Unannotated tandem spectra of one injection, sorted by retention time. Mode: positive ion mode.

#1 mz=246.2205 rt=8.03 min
strong (>30%): 246.2216
medium (5-30%): 124.0870
weak (<5%): 95.0856 119.0853 145.1013 159.1169 187.1112 201.1270 206.1906 228.1018 229.1236

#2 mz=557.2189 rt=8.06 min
strong (>30%): 195.0628 281.0992 557.2194
medium (5-30%): 213.0734 282.1023 299.1096 367.1366 368.1399 385.1472 453.1735 471.1845
weak (<5%): 196.0665 300.1140 386.1482 454.1759 472.1854

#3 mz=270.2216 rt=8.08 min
strong (>30%): 270.2214
weak (<5%): 109.0283 149.0964 177.0907

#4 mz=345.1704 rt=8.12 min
strong (>30%): 155.0703 345.1675
medium (5-30%): 81.0700 87.0442 93.0700 105.0697 107.0854 109.1011 119.0855 121.1011 145.1007 156.0732 157.1010 183.1170 185.0959 186.0996 187.1113 199.1116 299.1629 327.1588
weak (<5%): 95.0859 125.0593 165.0917 171.1164 210.0760 229.1236 267.1385 328.2626

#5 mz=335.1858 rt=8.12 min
strong (>30%): 107.0855 111.1167 119.0854 121.1010 129.1276 145.1010 295.1308 317.1742 335.1838
medium (5-30%): 81.0699 93.0699 95.0854 99.0440 105.0698 109.0647 147.0804 157.1013 159.1171 161.0960 163.1118 171.1168 173.1325 243.1376 257.1532 273.1486 299.1642 319.1530 319.1911

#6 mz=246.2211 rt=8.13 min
strong (>30%): 246.2215
medium (5-30%): 124.0870 206.1904
weak (<5%): 159.1174 187.0751 187.1119 201.1267 228.2321 229.1230

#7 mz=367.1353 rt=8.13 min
strong (>30%): 195.0628 281.0992 367.1361
medium (5-30%): 196.0663 282.1023
weak (<5%): 101.0596 119.0854 273.1476 291.1585 305.1729 327.1558 333.1684 351.1787

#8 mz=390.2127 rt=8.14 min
strong (>30%): 149.0235
medium (5-30%): 83.0494 87.0444 101.0600 155.0707 167.0337 373.1631 373.2029
weak (<5%): 95.0856 107.0856 355.1520 359.1479

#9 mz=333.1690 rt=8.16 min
strong (>30%): 333.1679
medium (5-30%): 81.0701 91.0544 93.0700 95.0856 105.0700 107.0856 109.1014 119.0855 121.1015 133.1012 135.0806 145.1013 149.0961 157.1012 159.1172 171.1175 175.1118 183.1171 199.0966 213.1276 255.1380 273.1488 287.1646 293.1367 297.1849 315.1575 315.1946

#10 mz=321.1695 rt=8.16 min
strong (>30%): 321.1681
medium (5-30%): 81.0699 89.0597 101.0595 107.0857 109.1012 119.0854 121.1011 129.0910 133.1012 135.0804 145.1012 155.0701 157.1012 159.1166 187.0965 187.1122 187.1484 201.1272 229.1221 257.1530 259.1695 261.1485 275.1641 287.1636 303.1584 304.2014 305.1747

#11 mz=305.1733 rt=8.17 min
strong (>30%): 287.1636 305.1724
medium (5-30%): 93.0699 101.0598 105.0698 107.0855 109.0649 109.1010 111.0439 119.0856 121.1011 133.1010 145.1010 147.1167 157.1016 159.1168 163.0752 171.1166 175.1481 185.0961 185.1325 201.1272 227.1431 243.1381 245.1527 259.1703 288.1663 288.2676

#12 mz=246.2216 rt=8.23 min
strong (>30%): 206.1904 246.2216
medium (5-30%): 124.0870

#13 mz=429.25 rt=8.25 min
strong (>30%): 209.1173 237.1121 293.1739
medium (5-30%): 83.0493 97.0282 111.0440 153.0548 181.0495 191.1062 210.1210 219.1015 238.1155 294.1790 355.1767 411.2374 412.2397
weak (<5%): 87.0441 123.0806 131.0854

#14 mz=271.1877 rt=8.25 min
strong (>30%): 271.1877
weak (<5%): 95.0855 119.0856 195.1381 248.1234

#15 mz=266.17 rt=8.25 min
strong (>30%): 266.1678
medium (5-30%): 81.0700 87.0443 93.0699 95.0855 106.0652 107.0855 109.1014 115.1118 117.0909 121.1010 163.0393 165.1275 173.1537 189.1276 207.1017 209.1171 221.1537 235.1323 249.1489
weak (<5%): 109.0648 119.0855 133.1011 135.1168 147.0804 171.1168 179.1068 231.1380

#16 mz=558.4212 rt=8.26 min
strong (>30%): 117.0910 175.1330
medium (5-30%): 115.0753 118.0944 176.1369 185.0926 233.1744 447.3464

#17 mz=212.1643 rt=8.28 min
strong (>30%): 83.0857 94.0652 107.0856 149.1325 166.1591 212.1642
medium (5-30%): 81.0701 88.0757 88.9528 91.0542 93.0701 95.0854 97.0649 109.1015 111.0806 114.0911 121.1013 135.1168 145.0423 150.1357 156.1021 159.1171 167.1432 167.1621 172.1690 177.1274 184.1695 195.1366

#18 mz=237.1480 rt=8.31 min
strong (>30%): 149.1324 177.0910 177.1272 179.1070 195.1381 237.1482
medium (5-30%): 81.0702 83.0494 83.0858 93.0698 95.0857 107.0858 109.0649 109.1014 111.0442 119.0857 121.1014 133.1012 135.0805 135.1168 137.0970 145.0648 153.0909 159.1169 161.0965 173.0599 205.0859 219.1389

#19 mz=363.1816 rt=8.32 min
strong (>30%): 347.1847 363.1783
medium (5-30%): 90.9767 91.0542 93.0699 95.0854 105.0700 107.0857 109.1012 115.0754 119.0855 133.1012 145.1011 149.0233 157.1012 161.0961 171.1170 203.1058 228.1965 229.1228 241.1220 243.1384 271.1705 285.1479 301.1795 319.1908 329.1754 345.1694

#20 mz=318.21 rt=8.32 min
strong (>30%): 81.0703 95.0857 105.0700 107.0857 109.0650 109.1012 119.0856 121.1011 133.1013 145.1013 159.1171 161.0963 163.1120 185.1331 189.1278 199.1122 213.1279 227.1065 227.1438 241.1218 245.1167 245.1539 255.1377 273.1473 273.1857 283.1690 301.1435 301.1790

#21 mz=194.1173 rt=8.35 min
strong (>30%): 135.0440 194.1175
medium (5-30%): 107.0492 135.0803 136.0474 139.0391 163.0755
weak (<5%): 93.0700 107.0856 121.1011 135.1168 149.1327

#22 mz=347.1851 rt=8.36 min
strong (>30%): 347.1842
medium (5-30%): 81.0700 93.0700 95.0854 97.0647 107.0854 109.1012 111.0444 119.0856 121.1015 131.0858 133.0647 133.1012 135.1167 151.0756 159.1172 165.0913 191.1069 195.1165 269.1535 271.1311 283.1686 287.1643 288.0492 301.1786 329.1745 330.1782 331.1531

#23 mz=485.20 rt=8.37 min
strong (>30%): 295.1151 485.1984
medium (5-30%): 195.0631 209.0786 213.0734 281.0984 296.1171 299.1099 300.1128 381.1532 385.1477 417.2250
weak (<5%): 83.0493 93.0696 95.0489 95.0853 107.0854 109.1015 175.0741 177.0902 210.0820 357.2048 382.1563

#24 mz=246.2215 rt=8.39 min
strong (>30%): 246.2216
medium (5-30%): 124.0870
weak (<5%): 145.1012 187.1121 201.1272 229.1228

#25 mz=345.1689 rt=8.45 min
strong (>30%): 345.1676
medium (5-30%): 81.0701 93.0700 95.0856 105.0699 107.0853 109.1011 119.0857 121.1008 131.0854 133.1013 135.0804 145.1008 154.1222 159.1173 171.1167 172.1334 173.0963 175.1111 226.2166 285.1493 299.1975 305.1718 327.1943 328.2630
weak (<5%): 91.0542 239.1436 267.1368

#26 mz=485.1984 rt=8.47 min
strong (>30%): 295.1146 485.1991
medium (5-30%): 195.0628 209.0787 213.0736 281.0986 296.1174 299.1096 381.1524 382.1560 385.1466
weak (<5%): 210.0822 214.0763 300.1121

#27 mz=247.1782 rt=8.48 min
strong (>30%): 124.0870 247.1784
medium (5-30%): 125.0904 187.1126 229.1226
weak (<5%): 115.0755

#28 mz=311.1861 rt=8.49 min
strong (>30%): 209.1172 237.1121 265.1795
medium (5-30%): 81.0702 87.0442 93.0698 95.0855 105.0697 107.0856 109.0648 109.1011 119.0853 121.1011 127.0757 133.1009 135.1169 163.1120 167.1068 181.1226 191.1072 210.1208 238.1157 255.1223 266.1826 293.1730 294.1779 294.2219 311.1845

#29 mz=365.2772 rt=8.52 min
strong (>30%): 126.0526 240.2322 262.2139 307.2713 365.2777
medium (5-30%): 241.2355 263.2174 308.2745
weak (<5%): 127.0560

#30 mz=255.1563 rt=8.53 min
strong (>30%): 255.1568
weak (<5%): 109.1013 139.0756 185.1198 195.1381

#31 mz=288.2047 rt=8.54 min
strong (>30%): 247.1780
medium (5-30%): 90.9767 151.0753 248.1814 270.2215
weak (<5%): 201.1277 220.9349

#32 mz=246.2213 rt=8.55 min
strong (>30%): 246.2216
medium (5-30%): 124.0870
weak (<5%): 169.1023 173.0967 177.1273 187.1118 215.1068 229.1223

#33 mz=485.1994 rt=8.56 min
strong (>30%): 295.1143 485.1977
medium (5-30%): 115.0751 195.0629 209.0786 213.0737 281.0993 299.1094 381.1522 385.1469
weak (<5%): 87.0438 95.0852 97.0646 101.0593 107.0852 109.0646 119.0853 130.0860 213.0918 217.1218 296.1168 300.1125 382.1537 386.1504

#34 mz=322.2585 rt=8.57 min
strong (>30%): 129.0182 171.1381 185.0809
medium (5-30%): 130.0216 157.0132 172.1416 186.0843 203.0913 215.1073 273.1482 305.1737
weak (<5%): 143.0859 167.1068 169.1009 287.1637 322.2538

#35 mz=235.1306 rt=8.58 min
strong (>30%): 235.1309
weak (<5%): 93.0699 95.0855 105.0700 107.0856 119.0857 121.1012 123.0805 133.1014 135.0804 143.1067 147.1172 151.0754 157.1014 161.0421 161.0962 161.1326 175.0580 175.1120 175.1485 177.0552 179.1068 189.0436 189.1274 199.1486 203.1071 217.1230 217.1595

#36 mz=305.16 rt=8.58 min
strong (>30%): 129.0182 185.0810 228.1959
medium (5-30%): 113.0597 114.0631 130.0215 139.0027 157.0134 186.0841 196.1694 229.1992 241.2278
weak (<5%): 95.0857

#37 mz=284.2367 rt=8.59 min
strong (>30%): 284.2368
medium (5-30%): 240.2322

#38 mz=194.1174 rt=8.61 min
strong (>30%): 135.0440 194.1176
medium (5-30%): 121.1010 136.0474
weak (<5%): 93.0701 107.0492 107.0857 135.0802 135.1167

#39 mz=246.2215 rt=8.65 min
strong (>30%): 246.2216
medium (5-30%): 124.0870
weak (<5%): 159.1166 163.1116 187.1115 215.1071 229.1225

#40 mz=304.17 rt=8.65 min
strong (>30%): 113.0597
medium (5-30%): 114.0630 245.1530 259.1715 263.1249 286.2526 287.1647
weak (<5%): 273.1490

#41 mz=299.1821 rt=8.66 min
strong (>30%): 299.1824
medium (5-30%): 299.2545

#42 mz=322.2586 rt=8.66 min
strong (>30%): 171.1380 172.1414
medium (5-30%): 87.0443 155.0701 173.1442 197.0959 215.1082 245.1537 262.2138 273.1478 305.1737
weak (<5%): 143.0854 167.1071 169.1004

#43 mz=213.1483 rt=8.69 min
strong (>30%): 127.0754 195.1380
medium (5-30%): 81.0701 83.0857 128.0787 139.0753 196.1417 213.1473
weak (<5%): 109.0649 111.0805

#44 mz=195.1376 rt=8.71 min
strong (>30%): 93.0701 121.1014 127.0755 135.1169 136.0475 139.0754 195.1382
medium (5-30%): 79.0544 81.0702 85.0649 89.0598 95.0856 107.0856 109.0649 109.1012 111.0806 113.9635 121.0647 135.0440 135.0803 140.0595 140.0783 149.1326 159.1168 163.0752 163.1118 167.1430 177.1272

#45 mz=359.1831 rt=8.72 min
strong (>30%): 359.1826
medium (5-30%): 81.0701 83.0492 95.0856 109.1011 123.0805 157.1007 159.1169 177.0896 179.0683 187.1102 194.0911 195.0991 337.0940 341.1730
weak (<5%): 105.0698 107.0854 119.0854 130.0865 131.0858 137.0957 143.0705 149.0962 181.0492 197.1328 278.1725 299.1648 313.1778

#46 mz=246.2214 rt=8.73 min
strong (>30%): 246.2216
medium (5-30%): 124.0870
weak (<5%): 145.1012 159.1174 173.0962 185.1324 187.1118 203.1429 215.1069 229.1228

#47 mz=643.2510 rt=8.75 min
strong (>30%): 195.0629 281.0991 643.2563
medium (5-30%): 213.0742 282.1022 299.1095 367.1366 368.1399 385.1465 453.1718 471.1843 539.2098 557.2214
weak (<5%): 140.0681 196.0656 386.1501 454.1751

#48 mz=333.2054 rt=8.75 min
strong (>30%): 81.0701 83.0493 91.0544 93.0701 95.0854 107.0857 109.0648 109.1012 119.0856 121.1012 131.0856 133.1012 145.1014 157.1014 159.1168 171.1173 173.1323 213.1281 217.1223 315.1579 315.1957 333.2046
medium (5-30%): 105.0700 161.0961 185.1324 273.1483 297.1844 316.2023

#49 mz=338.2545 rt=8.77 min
strong (>30%): 171.1381
medium (5-30%): 172.1414

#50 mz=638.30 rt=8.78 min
strong (>30%): 155.0704
medium (5-30%): 87.0442 156.0736 173.0806 191.0914 241.1077 259.1172 277.1281 345.1548

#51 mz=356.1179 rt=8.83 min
strong (>30%): 324.0931 325.0938
medium (5-30%): 90.9766 220.9355 240.2315 284.0255 308.0612
weak (<5%): 95.0858 146.0809 282.0458 285.0244

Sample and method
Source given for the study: environmental samples
MS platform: Q Exactive
Preparation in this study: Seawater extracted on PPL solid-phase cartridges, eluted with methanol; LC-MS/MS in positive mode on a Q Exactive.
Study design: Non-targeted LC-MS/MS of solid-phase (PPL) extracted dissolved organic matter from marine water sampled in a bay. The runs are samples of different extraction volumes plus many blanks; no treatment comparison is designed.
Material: seawater dissolved organic matter
Extract: PPL solid-phase extraction
Method: positive mode
Project: Marine DOM Hawaii K-Bay Survey
Keywords: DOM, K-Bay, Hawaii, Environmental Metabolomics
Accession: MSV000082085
